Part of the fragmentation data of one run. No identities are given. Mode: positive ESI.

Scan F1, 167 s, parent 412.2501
(412.2488,100)
(100.1122,81)
(313.1546,8)
(83.0888,7)
(88.1140,7)
(352.1475,5)
(133.0706,3)

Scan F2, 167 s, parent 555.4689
(555.4758,100)
(59.0629,14)
(327.2035,5)
(538.4324,4)
(100.1129,4)
(133.0827,2)
(328.2021,2)
(421.1747,1)
(420.1991,1)
(553.6935,1)
(101.1155,1)
(177.1148,1)

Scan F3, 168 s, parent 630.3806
(630.3779,100)
(531.2734,92)
(100.1130,32)
(119.0859,22)
(397.2012,15)
(263.1273,9)
(411.1812,8)
(133.0647,6)
(307.1189,5)

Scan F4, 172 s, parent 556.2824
(539.2560,100)
(373.0993,19)
(159.0802,18)
(357.0681,12)
(556.2783,11)
(483.1917,8)
(371.1048,5)
(231.0771,4)
(175.0156,4)
(355.0704,4)
(372.1049,4)
(223.0649,4)

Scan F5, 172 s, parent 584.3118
(584.3109,100)
(539.2549,79)
(159.0802,20)
(483.1948,12)
(231.0761,6)
(175.0145,3)
(253.1194,3)
(373.1006,2)

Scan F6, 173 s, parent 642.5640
(642.5663,100)
(281.2480,30)
(317.2707,18)
(625.4877,10)
(299.2602,8)
(263.2365,6)
(579.5052,5)
(362.2296,4)
(625.2635,3)
(245.2217,3)
(582.3658,3)
(361.2245,3)
(133.0891,2)
(561.4793,2)

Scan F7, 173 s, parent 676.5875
(676.5896,100)
(616.1783,37)
(100.1138,17)
(184.0730,8)
(559.4757,4)
(557.1638,3)
(279.2305,3)
(616.4341,3)
(577.5041,2)
(577.4723,1)
(577.3223,1)
(616.3476,1)
(435.1718,1)

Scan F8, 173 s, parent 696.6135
(696.6135,100)
(100.1135,15)
(636.4650,4)
(281.2479,2)
(317.2680,2)
(184.0718,1)
(581.5529,1)
(83.0871,1)
(263.2383,1)
(597.3195,1)
(658.4385,1)
(55.0570,1)

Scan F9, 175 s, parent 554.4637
(371.1005,100)
(355.0701,65)
(554.4625,37)
(223.0628,24)
(281.0508,20)
(266.9987,18)
(537.4329,16)
(537.1489,10)
(207.0319,9)
(519.1359,5)
(297.0800,5)
(341.0152,3)

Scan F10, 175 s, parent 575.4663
(433.1545,100)
(575.4659,87)
(557.4579,29)
(335.1732,19)
(377.0894,16)
(279.1151,13)
(321.0310,12)
(539.4331,8)
(271.2055,7)
(399.3223,4)
(521.4203,3)
(403.3543,3)
(443.3417,3)
(223.0493,3)

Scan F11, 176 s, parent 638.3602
(638.3594,100)
(100.1124,18)
(539.2563,9)
(582.2432,6)
(526.1854,2)
(159.0821,2)
(581.2442,2)
(483.1890,1)
(83.0870,1)
(101.1145,1)
(231.0750,1)
(525.1762,1)
(527.0126,1)
(553.2698,1)

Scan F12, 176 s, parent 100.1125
(55.0580,100)
(83.0877,73)
(100.1142,65)
(53.0414,4)

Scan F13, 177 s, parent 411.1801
(411.1794,100)
(133.0666,54)
(237.1179,8)
(312.1579,4)

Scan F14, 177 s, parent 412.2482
(412.2492,100)
(100.1117,99)
(275.2582,20)
(83.0868,6)
(395.2824,6)
(133.0657,4)
(395.3538,4)
(325.2898,4)
(88.1130,3)

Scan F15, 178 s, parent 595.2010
(595.2080,100)
(59.0638,22)
(578.4880,20)
(560.4813,14)
(577.4744,7)
(559.4728,6)
(541.4482,6)
(560.4625,6)
(560.4534,4)
(524.4368,3)
(391.3583,3)
(551.2772,3)
(542.4713,2)
(578.2579,2)

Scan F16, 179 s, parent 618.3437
(531.2735,100)
(88.1129,53)
(88.0766,22)
(119.0854,17)
(397.2017,11)
(263.1263,7)
(411.1804,7)
(435.1692,5)
(133.0647,4)
(307.1205,3)

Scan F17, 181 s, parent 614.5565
(281.2484,100)
(579.4972,91)
(317.2687,72)
(597.5069,53)
(561.4878,30)
(263.2376,29)
(299.2577,26)
(245.2276,12)
(391.3991,4)
(171.1012,3)
(437.3952,3)
(407.3864,3)

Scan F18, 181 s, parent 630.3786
(630.3788,100)
(531.2745,81)
(100.1131,29)
(119.0860,16)
(397.2016,10)
(263.1279,7)
(411.1808,5)
(133.0643,4)
(307.1176,3)

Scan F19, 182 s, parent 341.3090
(341.3065,100)
(59.0639,82)
(323.2307,42)
(229.0354,27)
(247.0445,18)
(100.1138,16)
(88.1166,16)
(85.0663,15)
(152.0594,15)
(281.2411,12)
(102.1314,12)
(296.2948,10)
(263.2330,10)
(165.0708,9)

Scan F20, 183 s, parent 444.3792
(100.1123,100)
(324.2269,95)
(59.0630,93)
(310.2089,53)
(399.2435,52)
(323.2269,48)
(384.2485,33)
(309.2091,20)
(409.3779,20)
(381.3819,19)
(315.1667,15)
(427.3255,14)
(427.3839,14)
(83.0827,13)

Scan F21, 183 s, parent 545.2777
(435.1692,100)
(229.0042,30)
(545.2697,29)
(379.1122,20)
(183.0405,19)
(397.2043,10)
(321.2393,9)
(425.2085,9)
(144.9469,8)
(119.0842,7)
(165.0319,6)
(397.1856,6)
(59.0596,6)
(441.1839,6)

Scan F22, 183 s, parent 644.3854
(644.3898,100)
(545.2812,35)
(459.2799,34)
(435.1624,15)
(435.1831,14)
(627.3956,8)
(531.2664,8)
(119.0829,7)
(627.4787,6)
(177.1119,5)
(100.1134,5)
(133.1012,5)
(411.2260,5)
(89.0639,3)

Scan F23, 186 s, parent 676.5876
(616.1757,100)
(676.5849,90)
(616.4349,17)
(100.1127,13)
(330.2435,12)
(331.2503,11)
(184.0734,6)
(557.1678,6)
(367.2866,4)
(329.2452,4)
(332.2464,4)
(616.5013,4)
(577.4756,3)

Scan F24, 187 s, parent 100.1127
(55.0581,100)
(83.0880,71)
(100.1146,59)
(53.0418,4)

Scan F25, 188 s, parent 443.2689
(323.2260,100)
(443.2641,56)
(309.2103,48)
(383.2473,22)

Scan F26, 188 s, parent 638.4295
(638.4241,100)
(59.0624,13)
(593.3649,6)
(582.2418,5)
(621.3173,4)
(363.1708,2)
(585.4599,2)
(621.3380,2)
(419.2323,1)
(582.2184,1)
(307.1119,1)
(475.2909,1)
(575.4542,1)
(184.0678,1)

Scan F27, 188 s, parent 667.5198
(667.5182,100)
(323.2263,23)
(309.2090,20)
(607.4948,19)
(383.2483,5)
(649.5126,1)

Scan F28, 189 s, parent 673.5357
(329.2431,100)
(673.5360,71)
(367.2813,16)
(389.2646,6)
(613.4996,5)

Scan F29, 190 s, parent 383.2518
(323.2267,100)
(383.2566,49)

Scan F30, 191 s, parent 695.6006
(351.3086,100)
(695.6031,36)
(580.5398,8)
(635.4530,4)
(350.3055,4)

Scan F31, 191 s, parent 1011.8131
(1011.8112,100)
(667.5183,90)
(727.5386,12)
(309.2124,4)

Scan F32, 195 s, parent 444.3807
(444.3806,100)
(59.0633,42)
(324.2281,11)
(100.1122,6)
(323.2236,3)
(427.3056,2)
(399.2468,2)
(384.2490,2)
(310.2144,2)
(315.1838,1)

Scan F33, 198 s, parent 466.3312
(466.3294,100)
(449.1092,31)
(406.2387,14)
(225.0575,10)
(223.0663,9)
(169.0241,8)
(431.0950,6)
(112.9968,5)
(421.2692,5)
(367.2020,4)
(301.9290,4)
(100.1083,3)
(239.1410,2)
(239.1541,2)

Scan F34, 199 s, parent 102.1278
(60.0480,100)
(102.1292,75)
(60.0839,14)
(58.0674,9)
(74.0989,5)

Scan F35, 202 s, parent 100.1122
(55.0580,100)
(83.0877,74)
(100.1146,61)
(53.0417,5)

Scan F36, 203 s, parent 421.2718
(386.3334,100)
(404.3461,45)
(421.2679,20)
(257.0042,5)
(169.0239,5)
(101.0616,4)
(84.0832,4)
(113.0029,3)
(404.2275,3)

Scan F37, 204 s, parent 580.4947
(580.4987,100)
(100.1124,29)
(562.4861,24)
(545.4948,13)
(184.0740,12)
(562.5076,9)
(545.4810,8)
(83.0885,6)
(545.4241,5)
(119.0876,5)
(203.1401,4)
(191.1462,4)
(527.4958,3)
(88.0732,3)

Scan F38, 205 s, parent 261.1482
(98.9759,100)
(139.9997,46)
(99.9772,36)
(201.0624,30)
(201.0304,28)
(160.0343,25)
(141.0038,24)
(158.9993,24)
(141.0491,21)
(160.0003,18)
(159.0310,12)
(220.0962,9)
(101.9491,8)
(158.9911,5)

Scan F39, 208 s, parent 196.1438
(154.9765,100)
(113.9510,92)
(196.1454,37)
(112.0496,19)
(69.9611,16)
(154.0962,12)
(71.9415,11)
(137.1053,6)
(131.9596,4)
(161.0956,4)
(154.0612,3)
(55.9488,3)

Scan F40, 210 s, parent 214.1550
(197.1289,100)
(214.1565,79)
(155.0811,36)
(113.0343,35)
(127.0868,29)
(85.0398,24)
(113.0646,10)
(84.0843,8)
(101.1116,6)
(172.1020,4)
(154.9790,4)
(197.1036,3)

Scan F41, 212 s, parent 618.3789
(618.3731,100)
(88.1130,16)
(531.2592,7)
(559.1802,5)
(531.2900,4)
(577.2165,4)
(88.0790,3)
(397.2042,3)
(559.1313,3)
(119.0822,2)
(397.1907,2)
(133.0623,1)
(573.3105,1)
(531.2394,1)

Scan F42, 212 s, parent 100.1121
(55.0577,100)
(83.0880,70)
(100.1145,60)
(53.0415,4)

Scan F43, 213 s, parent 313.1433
(149.0230,100)
(91.0552,88)
(313.1409,54)
(205.0879,40)
(239.0676,9)
(88.1173,7)
(271.9485,5)
(253.0361,5)
(254.1610,4)
(121.0314,4)
(65.0388,3)

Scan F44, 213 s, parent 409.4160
(149.0226,100)
(392.2878,96)
(100.1125,73)
(150.0262,55)
(409.4147,35)
(280.1626,16)
(168.0386,9)
(167.0331,8)
(391.3541,5)
(279.1582,5)
(239.1582,5)
(261.1547,5)
(308.2421,4)
(167.0390,4)

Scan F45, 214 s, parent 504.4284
(428.3647,100)
(504.4317,51)
(446.3756,47)
(165.0936,8)
(391.2748,4)

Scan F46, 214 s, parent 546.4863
(546.4846,100)
(100.1131,64)
(429.3718,20)
(512.3508,8)
(447.3890,6)
(83.0873,5)
(428.3550,4)
(447.3725,4)
(486.2625,4)
(529.3522,4)
(529.3790,3)
(529.4373,3)
(511.3955,2)

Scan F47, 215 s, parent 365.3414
(109.1014,100)
(281.1941,24)
(224.1377,24)
(323.2058,21)
(69.0733,18)
(265.1689,17)
(67.0562,16)
(222.1295,16)
(180.0734,14)
(178.0997,14)
(305.2345,14)
(282.1713,13)
(156.9663,13)
(138.0282,12)

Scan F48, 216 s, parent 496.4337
(496.4321,100)
(414.2683,50)
(184.0735,35)
(100.1135,24)
(433.4095,16)
(479.3741,15)
(478.3318,13)
(461.3718,13)
(461.4123,12)
(89.0611,11)
(283.1759,10)
(478.3827,10)
(376.2572,9)
(479.3911,7)

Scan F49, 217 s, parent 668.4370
(651.3561,100)
(668.4347,23)
(595.2894,14)
(569.3849,7)
(353.1897,5)
(569.3246,4)

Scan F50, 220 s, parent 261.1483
(98.9752,100)
(140.0017,40)
(200.0632,38)
(159.0338,35)
(141.0114,34)
(160.0334,29)
(99.9800,27)
(201.0454,25)
(159.9973,19)
(158.9980,14)
(201.0247,13)
(244.1349,12)
(220.0688,12)
(178.0941,11)

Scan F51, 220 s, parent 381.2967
(381.2977,100)
(321.2076,7)
(214.9898,7)
(172.9406,6)
(100.1157,5)
(102.0889,5)
(84.0798,5)
(298.1609,5)
(282.1388,4)
(260.9707,3)
(199.0717,3)
(214.9745,3)
(213.2300,3)
(172.9595,3)

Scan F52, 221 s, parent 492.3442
(492.3413,100)
(102.1290,50)
(475.2953,41)
(363.1738,38)
(100.1131,36)
(419.2332,20)
(101.1147,19)
(251.0458,16)
(307.1129,11)
(383.0749,6)
(363.1584,6)
(392.2829,5)
(83.0846,4)
(60.0843,3)

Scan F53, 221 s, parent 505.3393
(505.3383,100)
(59.0627,20)
(133.0676,4)
(422.2320,4)
(447.3927,3)
(114.0889,2)
(422.2523,2)
(100.1145,2)
(422.2769,1)

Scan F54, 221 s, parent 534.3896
(534.3938,100)
(88.1129,43)
(435.2497,16)
(88.0774,12)
(397.0437,11)
(439.1407,10)
(517.2266,10)
(435.2129,8)
(100.1092,5)
(397.0144,4)
(517.3876,2)
(427.0790,2)

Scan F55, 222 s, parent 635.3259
(635.3272,100)
(579.2615,21)
(523.1964,19)
(467.1383,7)
(219.1721,7)
(163.1116,4)
(279.1146,3)
(271.2028,2)
(241.1983,2)
(335.1796,2)
(223.0511,2)
(361.0946,1)
(305.0359,1)
(411.0771,1)

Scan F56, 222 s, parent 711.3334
(711.3314,100)
(651.1562,11)
(651.3777,8)
(651.3506,6)
(100.1163,4)
(59.0613,3)
(600.0339,3)
(76.0782,2)

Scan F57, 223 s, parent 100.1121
(55.0582,100)
(83.0878,72)
(100.1141,59)
(53.0414,4)

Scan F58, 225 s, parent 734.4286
(734.4299,100)
(616.1833,52)
(674.2227,16)
(635.3214,15)
(100.1121,5)
(391.2899,4)
(674.2585,4)
(493.2218,3)
(579.2546,3)
(616.1429,2)
(672.3195,2)
(596.3803,2)

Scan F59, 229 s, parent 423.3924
(88.0771,100)
(363.2569,71)
(324.3215,68)
(88.1116,41)
(214.9914,39)
(324.3363,32)
(322.2210,32)
(405.3683,29)
(149.0214,17)
(84.0837,15)
(100.1094,14)
(88.1195,13)
(83.0839,10)
(258.9848,6)

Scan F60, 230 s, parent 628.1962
(371.1010,100)
(355.0701,88)
(628.1928,68)
(445.1204,27)
(223.0632,24)
(266.9991,21)
(281.0507,20)
(341.0176,18)
(429.0904,15)
(593.1559,8)
(297.0824,8)
(207.0315,7)
(611.1627,4)

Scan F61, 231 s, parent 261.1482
(98.9766,100)
(158.9993,42)
(99.9783,35)
(220.0908,27)
(140.0013,24)
(159.9948,23)
(160.0353,20)
(159.0346,18)
(201.0649,13)
(141.0018,12)
(99.0122,11)
(201.0144,10)
(88.1102,8)
(201.0274,6)

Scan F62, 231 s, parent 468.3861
(468.3924,100)
(283.1718,42)
(451.3612,21)
(433.4082,19)
(393.3784,16)
(451.4114,14)
(133.0861,13)
(375.3627,11)
(74.0940,8)
(427.2831,7)
(415.3879,7)
(100.1156,7)
(159.0813,6)
(191.1774,3)

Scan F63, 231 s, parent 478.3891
(478.3835,100)
(88.1133,92)
(436.1763,21)
(88.0771,17)
(229.0025,9)
(418.1645,5)
(183.0417,4)
(230.0065,3)
(391.2822,3)

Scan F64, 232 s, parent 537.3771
(403.2999,100)
(537.3806,95)
(385.2998,88)
(477.2013,45)
(519.3799,40)
(281.0454,27)
(520.1280,27)
(129.0565,23)
(59.0620,21)
(282.0404,15)
(477.2830,6)
(111.0461,6)
(147.0690,5)

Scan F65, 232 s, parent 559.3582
(559.3615,100)
(541.4432,11)
(161.0921,1)
(119.0830,1)
(541.4845,1)
(425.2885,1)
(429.3839,1)
(59.0654,1)
(95.0838,1)
(429.3571,1)
(83.0847,1)

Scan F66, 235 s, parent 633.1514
(633.1522,100)
(616.1786,16)
(498.1512,4)
(184.0693,4)
(571.1748,4)
(376.0838,4)
(374.0970,3)
(357.0752,3)
(616.1406,3)
(358.0641,3)
(615.1776,2)
(375.0969,2)
(570.9975,2)
(555.1531,2)

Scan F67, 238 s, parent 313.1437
(149.0225,100)
(313.1410,80)
(91.0552,68)
(205.0821,41)
(65.0396,9)
(205.0978,9)
(239.0728,6)
(155.0816,5)

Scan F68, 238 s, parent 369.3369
(324.3270,100)
(369.3387,78)
(85.0644,19)
(127.0875,17)
(282.1776,9)
(267.1363,9)
(351.2373,7)
(270.1398,7)
(286.1688,6)
(327.2199,5)
(173.1269,5)
(88.1094,5)
(352.2458,4)
(339.3231,3)

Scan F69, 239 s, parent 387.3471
(369.3409,100)
(387.3438,81)
(327.0804,29)
(85.0650,24)
(173.1269,22)
(215.1354,20)
(57.0723,14)
(156.0647,12)
(267.2736,11)
(370.1277,10)
(339.3309,10)
(327.1064,10)
(285.2700,9)
(59.0670,9)

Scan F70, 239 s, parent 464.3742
(464.3697,100)
(74.0974,79)
(223.0647,8)
(343.0135,6)
(355.0695,5)
(447.1167,5)
(383.3300,3)
(377.2967,3)

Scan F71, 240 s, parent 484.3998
(484.3957,100)
(364.2669,6)
(355.2162,6)
(467.4482,5)
(159.1149,5)
(449.3864,4)
(449.4305,3)
(449.4484,3)
(100.1133,3)
(133.0845,3)
(121.1016,3)
(88.0802,2)
(421.4010,2)
(323.2188,1)

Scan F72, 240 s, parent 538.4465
(538.4434,100)
(100.1126,28)
(281.0497,12)
(88.1140,6)
(223.0681,5)
(386.2955,5)
(503.4543,5)
(371.2554,4)
(207.0419,4)
(159.0829,3)
(59.0614,3)
(521.1146,3)
(485.4203,3)
(299.0594,2)

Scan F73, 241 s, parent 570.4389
(570.4333,100)
(177.0912,48)
(371.2111,10)
(553.4755,9)
(535.4788,7)
(517.4588,5)
(553.4017,4)
(489.4591,4)
(133.0640,4)
(471.2902,4)
(499.4465,4)
(385.2076,3)
(553.4323,2)

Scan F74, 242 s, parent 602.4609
(602.4606,100)
(560.2859,6)
(88.1143,6)
(322.2464,5)
(567.3892,5)
(417.2535,4)
(555.2327,3)
(525.2191,3)
(100.1113,2)
(88.0784,2)
(119.0903,1)
(322.2312,1)
(157.0875,1)

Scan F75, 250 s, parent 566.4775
(369.3531,100)
(566.4708,62)
(479.3763,44)
(100.1106,32)
(531.4721,25)
(88.1137,21)
(428.2959,15)
(461.3634,14)
(549.4775,13)
(506.3961,12)
(549.3589,11)
(549.4283,8)
(467.4094,8)
(432.3113,8)

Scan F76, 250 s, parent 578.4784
(561.4883,100)
(479.3742,32)
(543.4786,30)
(525.4611,10)
(460.3032,8)
(419.3493,7)
(348.1814,6)
(461.3658,6)
(100.1119,5)
(279.2339,4)
(347.1712,4)
(479.2104,3)
(431.3503,3)

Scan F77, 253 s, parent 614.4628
(614.4615,100)
(100.1138,8)
(569.3344,6)
(597.3262,4)
(555.1735,4)
(489.0570,4)
(429.2392,3)
(597.5149,3)
(597.4756,2)
(281.2495,2)
(554.2745,2)
(597.4269,2)
(224.1707,2)
(119.0843,2)

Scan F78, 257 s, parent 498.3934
(498.3930,100)
(100.1125,51)
(399.2505,42)
(372.9712,29)
(463.4112,14)
(481.4778,13)
(378.2639,12)
(344.9316,11)
(438.2093,6)
(55.0563,5)
(299.1601,5)
(463.1079,4)
(385.0011,4)
(463.3983,3)

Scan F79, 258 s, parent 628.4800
(628.4755,100)
(611.4322,32)
(177.0916,18)
(415.2375,6)
(569.3632,6)
(355.0677,4)
(119.0856,3)
(371.0962,2)
(133.0641,2)
(568.2540,2)
(223.0646,2)
(135.0773,1)
(315.3029,1)
(583.4097,1)

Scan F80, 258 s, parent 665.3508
(665.3463,100)
(237.1646,23)
(119.0843,17)
(133.0653,15)
(545.2579,8)
(411.1825,8)
(429.1881,8)
(566.3866,7)
(235.1430,7)
(566.4146,5)
(100.1120,5)
(279.1287,4)
(279.1126,4)
(545.3469,3)

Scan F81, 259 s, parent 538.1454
(223.0634,100)
(281.0515,96)
(207.0326,56)
(521.1193,42)
(538.1456,40)
(299.0614,14)
(297.0821,11)
(503.1067,7)

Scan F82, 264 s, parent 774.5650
(774.5584,100)
(756.5521,83)
(184.0727,22)

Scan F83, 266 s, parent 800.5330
(782.5627,100)
(184.0734,19)

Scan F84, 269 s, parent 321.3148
(321.3186,100)
(238.1548,9)
(179.0818,5)
(111.1116,5)
(67.0590,5)
(57.0724,5)
(135.0934,4)
(135.1213,4)
(81.0714,4)
(261.0302,4)
(149.1324,3)
(95.0893,3)
(222.1161,3)
(149.0212,2)

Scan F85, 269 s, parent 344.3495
(344.3503,100)
(327.0770,82)
(327.0093,27)
(98.9852,13)
(250.9995,11)
(174.9927,9)
(215.0298,8)
(327.2011,6)
(251.0457,4)
(100.1155,3)

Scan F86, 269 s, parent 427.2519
(427.2511,100)
(179.0009,24)
(247.0612,11)
(164.9844,11)
(261.0824,4)
(410.4077,4)
(100.1107,3)
(329.1484,3)
(101.1132,3)
(88.1164,2)
(89.0839,1)
(323.0596,1)
(195.0002,1)
(88.0757,1)

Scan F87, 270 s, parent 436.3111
(419.1649,100)
(436.3152,86)
(149.0229,67)
(391.2835,64)
(376.2901,47)
(419.3127,20)
(167.0327,13)
(374.2719,9)
(349.1970,8)
(279.1611,8)
(293.1749,7)
(231.0059,5)
(418.1534,4)
(223.0511,4)

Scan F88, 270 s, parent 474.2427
(418.1629,100)
(417.1600,23)
(147.0200,11)
(362.1017,9)
(361.0941,5)
(165.0317,4)
(229.0019,4)
(305.0345,3)
(210.9938,3)

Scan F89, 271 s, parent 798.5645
(798.5581,100)
(780.5546,32)
(184.0737,14)
(391.2831,6)
(781.3992,2)
(149.0247,2)
(615.4990,2)
(617.3602,2)

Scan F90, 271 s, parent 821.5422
(786.5083,100)
(350.1759,75)
(568.3367,59)
(219.1730,31)
(804.5360,12)
(804.5086,12)
(184.0766,11)
(786.4664,9)
(384.1506,9)
(748.4544,6)
(702.4431,6)
(638.4805,6)
(603.3426,6)
(602.3020,6)

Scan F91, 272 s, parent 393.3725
(150.0256,100)
(393.3761,92)
(149.0231,91)
(109.1015,71)
(151.0296,65)
(281.1645,20)
(169.0356,14)
(67.0558,13)
(167.0380,11)
(71.0904,8)
(168.0358,7)
(310.1590,6)
(207.0788,6)
(81.0685,6)

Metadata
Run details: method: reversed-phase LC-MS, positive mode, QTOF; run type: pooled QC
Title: Metabolomics Workbench ST000763 - GNPS - Untargeted metabolomics and lipidomics of scleroderma PAH discovery cohort
